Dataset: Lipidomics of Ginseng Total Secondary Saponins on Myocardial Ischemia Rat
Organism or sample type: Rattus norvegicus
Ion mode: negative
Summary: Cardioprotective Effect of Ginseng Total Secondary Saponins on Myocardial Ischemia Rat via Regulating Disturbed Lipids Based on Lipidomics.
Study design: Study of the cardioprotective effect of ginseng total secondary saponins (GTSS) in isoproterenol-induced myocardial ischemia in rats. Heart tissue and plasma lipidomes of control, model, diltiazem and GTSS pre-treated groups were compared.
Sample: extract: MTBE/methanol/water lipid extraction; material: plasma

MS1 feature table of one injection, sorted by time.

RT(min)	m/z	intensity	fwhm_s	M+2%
11.31	601.373	5.5e3	5	-
11.31	637.350	5.1e3	5	-
11.31	717.520	4.3e3	7	-
11.38	790.458	5.1e3	4	-
11.40	800.487	3.0e3	5	-
11.42	720.444	2.8e3	5	-
11.49	855.584	2.0e3	9	-
11.55	763.562	4.7e3	8	-
11.58	828.518	6.9e3	4	-
11.60	649.433	3.6e3	4	-
11.62	854.499	4.9e3	3	-
11.62	814.503	4.5e3	8	-
11.69	768.496	5.1e3	8	-
11.71	845.509	7.3e3	6	-
11.71	762.511	3.1e3	13	-
11.71	744.423	2.4e3	8	-
11.73	872.547	7.7e3	7	-
11.73	788.526	5.4e3	4	-
11.73	601.394	4.4e3	17	-
11.75	943.704	5.2e3	5	-
11.75	838.517	3.8e3	8	-
11.75	573.397	3.3e3	5	-
11.75	725.415	2.9e3	5	-
11.75	503.372	2.9e3	8	-
11.75	555.443	2.4e3	10	-
11.75	414.278	1.7e3	10	-
11.75	665.355	1.6e3	5	-
11.75	713.418	1.4e3	11	-
11.75	713.494	1.1e3	10	-
11.77	665.381	7.5e3	5	-
11.77	743.397	7.1e3	4	-
11.77	413.279	7.0e3	11	-
11.77	949.672	6.6e3	11	-
11.77	901.546	6.2e3	5	-
11.77	677.498	4.3e3	10	-
11.77	426.789	3.7e3	11	-
11.77	734.395	3.2e3	9	-
11.77	713.441	3.1e3	9	47
11.77	725.511	2.3e3	8	-
11.77	413.286	1.3e3	16	-
11.78	869.534	6.1e3	4	-
11.78	557.458	5.4e3	6	-
11.78	842.555	2.7e3	21	-
11.78	836.565	1.8e3	12	-
11.78	713.502	1.2e3	14	-
11.80	819.506	3.8e3	5	-
11.80	740.474	3.0e3	14	-
11.80	826.514	3.0e3	7	-
11.80	829.512	2.4e3	6	-
11.82	1151.709	5.1e3	4	-
11.82	830.529	3.9e3	5	-
11.82	875.600	3.3e3	8	-
11.82	740.528	3.2e3	11	-
11.82	413.781	2.4e3	11	-
11.82	827.537	1.8e3	10	-
11.82	427.290	1.5e3	10	-
11.82	575.469	1.4e3	9	-
11.82	741.520	1.4e3	12	-
11.82	826.586	1.4e3	9	-
11.82	826.620	1.4e3	10	-
11.82	740.447	1.2e3	14	-
11.82	740.436	1.1e3	12	-
11.84	717.478	4.2e3	14	-
11.84	519.373	3.5e3	4	-
11.84	791.491	3.2e3	13	-
11.84	762.517	2.5e3	8	-
11.84	832.492	2.1e3	10	-
11.84	698.418	2.0e3	13	-
11.84	735.399	1.8e3	8	-
11.84	826.644	8.9e2	9	-
11.86	804.473	5.3e3	4	-
11.86	768.496	4.3e3	4	-
11.86	966.551	4.0e3	5	-
11.87	949.509	3.9e3	8	-
11.87	713.526	1.1e3	7	-
11.89	805.411	2.0e3	13	-
11.91	762.508	4.1e3	4	-
11.91	736.480	2.8e3	13	-
11.91	821.584	2.6e3	4	-
11.93	602.388	4.6e3	17	-
11.95	807.504	5.4e3	5	-
11.95	942.498	4.0e3	7	-
11.95	764.525	3.4e3	7	-
11.95	723.523	3.2e3	4	-
11.97	891.552	7.5e3	8	-
11.97	915.478	5.2e3	4	-
11.97	901.581	4.9e3	4	-
11.98	429.267	2.7e3	3	-
12.00	892.533	3.4e3	10	-
12.02	759.568	4.4e3	7	-
12.02	847.598	3.8e3	7	-
12.02	416.765	2.0e3	4	-
12.02	814.518	1.8e3	7	-
12.04	400.272	5.0e3	4	-
12.04	908.520	4.6e3	5	-
12.04	782.499	4.5e3	5	-
12.04	791.521	2.3e3	5	-
12.04	951.524	2.3e3	4	-
12.04	568.363	1.8e3	9	-
12.06	920.556	4.3e3	4	-
12.06	786.509	3.7e3	5	-
12.09	413.286	7.1e3	4	-
12.09	846.520	5.6e3	4	-
12.09	860.583	3.0e3	5	-
12.09	870.589	2.2e3	4	-
12.11	838.561	2.6e3	16	-
12.13	850.879	2.9e3	9	-
12.13	850.276	2.3e3	9	-
12.13	850.111	1.8e3	10	-
12.15	851.490	6.7e3	4	-
12.15	851.446	5.6e3	3	-
12.15	851.692	4.1e3	3	-
12.15	889.573	4.0e3	8	-
12.15	851.665	4.0e3	5	-
12.15	850.808	3.9e3	4	-
12.15	851.394	3.7e3	6	-
12.15	850.829	3.6e3	5	-
12.15	850.913	3.3e3	5	-
12.15	851.682	3.3e3	9	-
12.15	850.284	3.0e3	6	-
12.15	850.852	3.0e3	3	-
12.15	850.311	2.9e3	12	-
12.15	850.206	2.8e3	5	-
12.15	850.931	2.7e3	9	-
12.15	850.869	2.7e3	10	-
12.15	850.860	2.6e3	6	-
12.15	850.293	2.6e3	10	-
12.15	850.905	2.5e3	9	-
12.15	850.250	2.4e3	9	-
12.15	850.190	2.4e3	4	-
12.15	851.402	2.4e3	9	-
12.15	851.781	2.0e3	13	-
12.15	850.965	2.0e3	6	-
12.15	850.940	2.0e3	5	-
12.15	850.075	1.9e3	9	-
12.15	849.998	1.7e3	11	-
12.15	850.973	1.7e3	3	-
12.15	850.177	1.7e3	9	-
12.15	849.547	1.6e3	6	-
12.15	851.799	1.6e3	5	-
12.16	770.513	4.9e3	5	-
12.16	747.847	2.7e3	5	-
12.16	850.886	2.5e3	6	-
12.16	745.504	2.5e3	7	-
12.16	850.216	2.3e3	12	-
12.16	747.085	2.1e3	5	-
12.16	850.233	2.0e3	9	-
12.16	850.132	2.0e3	7	-
12.16	850.259	1.8e3	10	-
12.16	850.923	1.6e3	10	-
12.18	738.508	6.4e3	4	-
12.18	849.614	4.3e3	8	-
12.18	747.792	4.1e3	5	-
12.18	747.226	2.9e3	4	-
12.18	747.313	2.7e3	5	-
12.18	747.287	2.7e3	4	-
12.18	747.319	2.6e3	4	-
12.18	747.307	2.6e3	5	-
12.18	747.931	2.5e3	5	-
12.18	748.699	2.5e3	4	-
12.18	747.266	2.4e3	5	-
12.18	747.256	2.3e3	5	-
12.18	747.300	2.3e3	5	-
12.18	747.327	2.2e3	5	-
12.18	747.798	2.2e3	4	-
12.18	748.428	2.1e3	4	-
12.18	748.152	1.9e3	4	-
12.18	850.033	1.9e3	11	-
12.18	747.894	1.9e3	7	-
12.18	748.378	1.7e3	6	-
12.18	747.900	1.7e3	6	-
12.18	747.974	1.7e3	4	-
12.18	747.113	1.6e3	4	-
12.18	747.867	1.5e3	7	-
12.18	748.722	1.4e3	5	-
12.20	761.583	4.7e3	5	-
12.20	747.242	2.4e3	5	-
12.20	747.279	2.4e3	5	-
12.20	747.908	1.9e3	5	-
12.20	747.199	1.5e3	4	-
12.20	748.750	1.2e3	6	-
12.22	869.556	5.3e3	7	-
12.22	829.557	5.2e3	7	-
12.22	820.572	5.0e3	4	-
12.22	747.882	2.0e3	6	-
12.23	600.391	7.5e3	9	-
12.25	809.519	7.8e3	4	-
12.25	426.288	7.7e3	5	-
12.25	842.546	3.0e3	10	-
12.27	826.772	5.3e3	6	-
12.27	826.804	4.5e3	6	-
12.27	826.316	3.9e3	7	-
12.27	826.877	3.4e3	4	-
12.27	826.894	2.6e3	4	-
12.30	885.855	6.8e3	7	-
12.30	885.832	6.5e3	4	-
12.30	885.876	5.1e3	5	-
12.30	954.542	4.5e3	11	-
12.30	885.177	4.3e3	6	-
12.30	885.139	4.0e3	5	-
12.30	886.227	3.2e3	5	-
12.30	827.167	3.1e3	10	-
12.32	885.784	6.4e3	6	-
12.32	864.576	5.5e3	10	-
12.32	885.842	5.1e3	6	-
12.32	885.907	5.1e3	6	-
12.32	885.926	4.9e3	5	-
12.32	885.155	4.9e3	4	-
12.32	885.253	4.8e3	6	-
12.32	886.084	4.4e3	5	-
12.32	885.262	4.1e3	5	-
12.32	885.954	4.0e3	6	-
12.32	886.126	3.6e3	9	-
12.32	886.329	3.3e3	4	-
12.32	884.521	3.0e3	8	-
12.32	885.130	3.0e3	5	-
12.32	885.074	2.5e3	6	-
12.33	834.566	6.6e3	6	-
12.33	885.300	5.2e3	4	-
12.33	803.684	4.7e3	6	-
12.33	801.928	2.9e3	7	-
12.33	885.044	2.8e3	8	-
12.35	802.343	6.4e3	5	-
12.35	802.356	6.3e3	6	-
12.35	803.662	5.2e3	7	-
12.35	802.275	5.1e3	5	-
12.35	803.701	4.1e3	8	-
12.35	802.214	3.7e3	5	-
12.35	803.777	3.6e3	5	-
12.35	803.723	3.6e3	5	-
12.35	802.309	3.6e3	5	-
12.35	802.315	3.5e3	5	-
12.35	802.227	3.5e3	4	-
12.35	802.193	3.4e3	7	-
12.35	802.868	3.2e3	6	-
12.35	803.707	3.1e3	6	-
12.35	802.140	3.0e3	4	-
12.35	803.916	3.0e3	6	-
12.35	802.857	2.8e3	7	-
12.35	803.857	2.6e3	4	-
12.35	802.925	2.2e3	8	-
12.35	803.885	2.0e3	6	-
12.37	430.775	7.3e3	5	-
12.37	802.240	4.6e3	6	-
12.37	803.691	4.3e3	3	-
12.37	802.834	3.4e3	5	-
12.37	801.790	3.0e3	6	-
12.37	802.159	2.3e3	7	-
12.38	802.765	3.6e3	4	-
12.40	794.528	7.4e3	8	-
12.40	802.091	2.3e3	5	-
12.42	414.292	7.0e3	5	-
12.42	920.566	2.8e3	9	-
12.43	953.538	5.6e3	5	-
12.45	443.783	7.2e3	4	-
12.45	866.592	6.1e3	8	-
12.45	602.388	2.8e3	10	-
12.47	830.562	2.2e3	7	-
12.48	878.924	3.1e3	5	-
12.48	878.866	2.6e3	4	-
12.48	878.285	2.1e3	4	-
12.48	879.148	2.1e3	5	-
12.48	879.135	2.0e3	5	-
12.48	879.258	2.0e3	5	-
12.48	878.220	1.7e3	4	-
12.50	917.604	4.5e3	4	-
12.50	878.888	3.6e3	5	-
12.50	878.845	3.4e3	5	-
12.50	878.818	3.3e3	6	-
12.50	878.856	3.2e3	5	-
12.50	879.424	3.0e3	5	-
12.50	878.304	2.9e3	4	-
12.50	878.324	2.5e3	4	-
12.52	936.552	4.0e3	6	-
12.52	879.453	3.7e3	5	-
12.52	878.798	3.6e3	4	-
12.52	878.826	3.0e3	5	-
12.52	878.272	2.6e3	5	-
12.52	879.340	2.5e3	5	-
12.52	878.258	2.1e3	4	-
12.52	879.101	2.0e3	6	-
12.53	875.564	2.8e3	7	-
12.53	791.492	1.9e3	10	-
12.58	440.303	6.3e3	7	-
12.58	402.293	5.8e3	4	-
12.58	724.530	4.7e3	12	-
12.60	892.608	5.7e3	8	-
12.62	854.859	6.8e3	5	-
12.62	854.992	6.5e3	6	-
12.62	854.850	6.2e3	5	-
12.62	854.976	6.2e3	4	-
12.62	854.338	6.1e3	9	-
12.62	854.894	6.1e3	4	-
12.62	854.939	5.6e3	5	-
12.62	854.304	4.6e3	8	-
12.62	855.011	4.6e3	6	-
12.62	854.911	4.5e3	4	-
12.62	854.929	4.2e3	7	-
12.62	854.189	4.1e3	4	-
12.62	854.964	3.9e3	4	-
12.62	854.225	3.7e3	7	-
12.62	855.203	3.7e3	4	-
12.62	855.275	3.5e3	4	-
12.62	854.141	3.4e3	4	-
12.62	855.144	3.1e3	5	-
12.62	854.132	2.7e3	4	-
12.62	856.031	2.5e3	7	-
12.63	854.920	7.0e3	5	-
12.63	855.468	7.0e3	5	-
12.63	854.903	6.8e3	4	-
12.63	854.886	6.8e3	4	-
12.63	854.330	5.9e3	4	-
12.63	854.956	5.4e3	5	-
12.63	854.282	4.9e3	4	-
12.63	855.380	4.5e3	4	-
12.63	854.321	4.5e3	4	-
12.63	854.313	4.3e3	4	-
12.63	854.198	4.0e3	5	-
12.63	855.195	4.0e3	4	-
12.63	855.172	3.9e3	4	-
12.63	855.160	3.3e3	10	-
12.63	855.909	3.1e3	5	-
12.67	830.990	3.6e3	7	-
12.68	830.795	7.2e3	7	-
12.68	874.617	6.6e3	6	-
12.68	831.483	6.4e3	7	-
12.68	830.304	6.4e3	6	-
12.68	830.320	6.2e3	8	-
12.68	830.329	6.0e3	8	-
12.68	889.583	5.6e3	9	-
12.68	830.263	5.4e3	7	-
12.68	830.862	5.2e3	7	-
12.68	831.727	5.1e3	7	-
12.68	831.702	4.9e3	9	-
12.68	830.928	4.6e3	5	-
12.68	830.845	4.6e3	7	-
12.68	831.745	4.6e3	8	-
12.68	830.063	4.5e3	8	-
12.68	830.247	4.5e3	7	-
12.68	831.417	4.4e3	7	-
12.68	830.240	4.0e3	8	-
12.68	830.216	3.9e3	7	-
12.68	831.768	3.9e3	6	-
12.68	830.197	3.8e3	7	-
12.68	831.823	3.7e3	5	-
12.68	830.050	3.7e3	7	-
12.68	829.944	3.6e3	7	-
12.68	830.945	3.5e3	7	-
12.68	830.208	3.5e3	8	-
12.68	830.137	3.5e3	4	-
12.68	831.778	3.3e3	6	-
12.68	831.909	3.2e3	6	-
12.68	830.962	2.8e3	6	-
12.68	829.956	2.5e3	6	-
12.68	830.031	2.1e3	6	-
12.70	830.853	6.2e3	6	-
12.70	830.279	5.6e3	6	-
12.70	830.192	5.3e3	5	-
12.70	830.870	5.2e3	6	-
12.70	830.234	5.0e3	7	-
12.70	830.886	4.7e3	6	-
12.70	830.312	4.2e3	8	-
12.70	831.013	3.8e3	6	-
12.70	830.978	3.7e3	6	-
12.70	829.994	3.4e3	5	-
12.70	830.094	3.3e3	8	-
12.72	830.180	4.3e3	6	-
12.72	830.937	4.1e3	9	-
12.72	831.836	2.8e3	6	-
12.72	832.060	2.2e3	7	-
12.72	829.636	2.1e3	5	-
12.72	832.031	2.0e3	5	-
12.72	829.703	2.0e3	8	-
12.73	914.553	7.1e3	6	-
12.73	831.433	3.8e3	9	-
12.73	830.920	3.6e3	9	-
12.73	831.020	2.3e3	8	-
12.73	830.082	2.2e3	8	-
12.73	832.893	1.5e3	5	-
12.75	830.254	4.0e3	6	-
12.75	834.526	3.8e3	7	-
12.75	829.905	2.1e3	7	-
12.75	830.005	2.1e3	8	-
12.75	829.837	1.6e3	7	-
12.76	833.579	3.1e3	8	-
12.76	802.540	2.0e3	8	-
12.78	865.617	3.8e3	8	-
12.80	828.579	5.4e3	17	-
12.80	873.671	4.8e3	5	-
12.80	888.551	3.9e3	10	-
12.80	856.651	3.3e3	7	-
12.80	890.585	2.7e3	4	-
12.80	856.701	2.3e3	5	-
12.80	856.682	2.1e3	6	-
12.80	856.505	1.9e3	7	-
12.80	856.762	1.5e3	8	-
12.82	780.568	5.3e3	4	-
12.82	428.309	3.8e3	6	-
12.82	966.570	3.0e3	4	-
12.82	420.306	2.9e3	4	-
